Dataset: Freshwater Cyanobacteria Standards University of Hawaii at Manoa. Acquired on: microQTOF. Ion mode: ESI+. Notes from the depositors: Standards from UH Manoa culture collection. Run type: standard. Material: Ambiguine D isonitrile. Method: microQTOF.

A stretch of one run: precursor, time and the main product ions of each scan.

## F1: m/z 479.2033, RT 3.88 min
++++ (over 50%):
479.2083
+++ (15 to 50%):
365.1464
++ (4 to 15%):
225.0891	282.1199	311.1535	347.1389	366.1408	367.1411	443.2320	444.2261	451.1906
+ (up to 4%):
207.0951	245.1153	253.1458	256.1098	260.1456	269.1209	271.1290	281.1178	287.1523	294.1226	296.1393	301.1707	312.1618	314.1514	315.1515	317.1527	328.1596	329.1711	353.2036	384.1739	400.2047	401.2032	407.1885	408.1542	415.2285

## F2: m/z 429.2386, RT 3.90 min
++++ (over 50%):
209.1109	429.2375
+++ (15 to 50%):
210.1158	223.1265	261.1437	385.2313
++ (4 to 15%):
177.0783	205.0845	207.0978	208.1181	219.1213	221.1131	224.1294	231.0983	245.1153	256.1163	262.9853	297.1238	300.1764	313.1736	332.1335	367.2166	370.2037	386.2277	394.1814	409.1675
+ (up to 4%):
218.1252	235.1219	246.1193	247.1256	257.1111	262.1463	271.1247	317.1123	333.1514	347.1691

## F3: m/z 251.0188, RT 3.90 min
++++ (over 50%):
235.9947	251.0184
+++ (15 to 50%):
237.9917
++ (4 to 15%):
201.0259	215.0428	216.0489	236.9958
+ (up to 4%):
218.0446

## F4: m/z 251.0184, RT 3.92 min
++++ (over 50%):
235.9937	237.9927	251.0175
+++ (15 to 50%):
216.0489	236.9964
++ (4 to 15%):
201.0272	215.0411
+ (up to 4%):
217.0464	238.9962

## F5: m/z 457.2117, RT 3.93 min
++++ (over 50%):
457.2119
+++ (15 to 50%):
437.2306	439.2303	455.2239
++ (4 to 15%):
221.1154	237.1036	248.0812	251.1232	261.1472	273.1369	287.1193	315.1078	321.1658	333.1960	334.2055	343.1759	351.1619	354.1380	367.1922	369.1830	381.1758	389.2217	398.2118	403.2266	408.2212	414.2156	436.2482	438.2420	440.2202	441.7910	454.2408
+ (up to 4%):
253.1291	284.1674	316.1724	344.1259	413.2198

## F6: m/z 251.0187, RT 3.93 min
++++ (over 50%):
235.9941	237.9911	251.0180
+++ (15 to 50%):
216.0485	236.9956
++ (4 to 15%):
201.0251	215.0405	218.0400	238.9908

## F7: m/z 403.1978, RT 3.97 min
++++ (over 50%):
299.1575	311.1573	367.2191	403.1976
+++ (15 to 50%):
208.0935	219.0903	229.0798	244.1011	256.8239	257.1118	259.1321	261.1466	268.1174	269.1136	271.1240	272.1268	273.1384	274.1479	284.1431	285.1392	287.1544	294.1238	297.1432	298.1522	302.1851	307.1474	317.1139	324.1626	330.1508	337.1650	340.2138	348.1463	353.2048	368.2162	386.2191	400.3622

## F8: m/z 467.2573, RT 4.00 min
++++ (over 50%):
449.2445
+++ (15 to 50%):
214.1265	374.2144	450.2462
++ (4 to 15%):
172.0782	215.1303	226.1232	236.1401	244.1377	246.1491	260.1201	290.1830	294.1894	295.1863	306.1514	356.2023	375.2189	377.1922	405.2225	417.2161	431.2314	451.2520
+ (up to 4%):
250.1296	278.1593	303.1652	316.1685	346.2135

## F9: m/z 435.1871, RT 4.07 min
++++ (over 50%):
245.1126	246.1146	259.1275	303.1107	435.1806
+++ (15 to 50%):
205.1066	207.1016	216.0765	221.1090	230.0892	231.0959	234.0901	239.1299	242.0962	244.1038	249.1174	257.1136	260.1372	261.0950	262.0705	270.1147	271.1298	272.1231	279.1181	281.1070	286.1090	289.1426	296.1542	297.1423	319.1376	321.1028	327.1487	328.1317	329.1609	355.1870	365.1064

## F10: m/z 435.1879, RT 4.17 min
++++ (over 50%):
287.1231	302.1451
+++ (15 to 50%):
257.1150	258.1156	259.1253	301.1415	303.1563	383.2184	419.1852	435.1936
++ (4 to 15%):
207.0924	221.1280	230.0968	231.1018	244.0994	245.1157	261.1457	264.1384	270.0346	270.1121	273.1449	284.1355	286.1251	296.1354	297.1360	298.1443	299.1487	300.1267	308.1239	309.1435	313.1039	323.1242	324.1634	326.1767	333.1669	357.1921

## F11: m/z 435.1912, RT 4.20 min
++++ (over 50%):
302.1463	417.2202
+++ (15 to 50%):
227.1363	245.1131	285.1408	287.1260	301.1357	303.1512	418.2250	419.1945
++ (4 to 15%):
207.0955	212.1133	214.1324	221.1114	226.1260	231.0948	244.1066	251.1229	257.1156	258.1239	259.1270	261.1434	270.1230	272.1346	274.1429	276.1433	284.1300	286.1273	288.1347	289.1362	305.1388	313.1740	325.1742	383.2140	410.1868	435.1942

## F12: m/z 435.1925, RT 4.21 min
++++ (over 50%):
302.1459	417.2191
+++ (15 to 50%):
227.1351	285.1450	286.1295	287.1279	301.1365	303.1539	410.1900	418.2234	419.1922
++ (4 to 15%):
207.0976	219.1024	226.1296	245.1092	248.1138	258.1262	259.1272	261.1393	262.1320	271.1233	276.1407	277.1446	284.1322	288.1365	290.1568	294.1510	305.1303	328.1162	341.1870	356.1938	357.1985	374.2103	392.1800	401.2205	435.1902
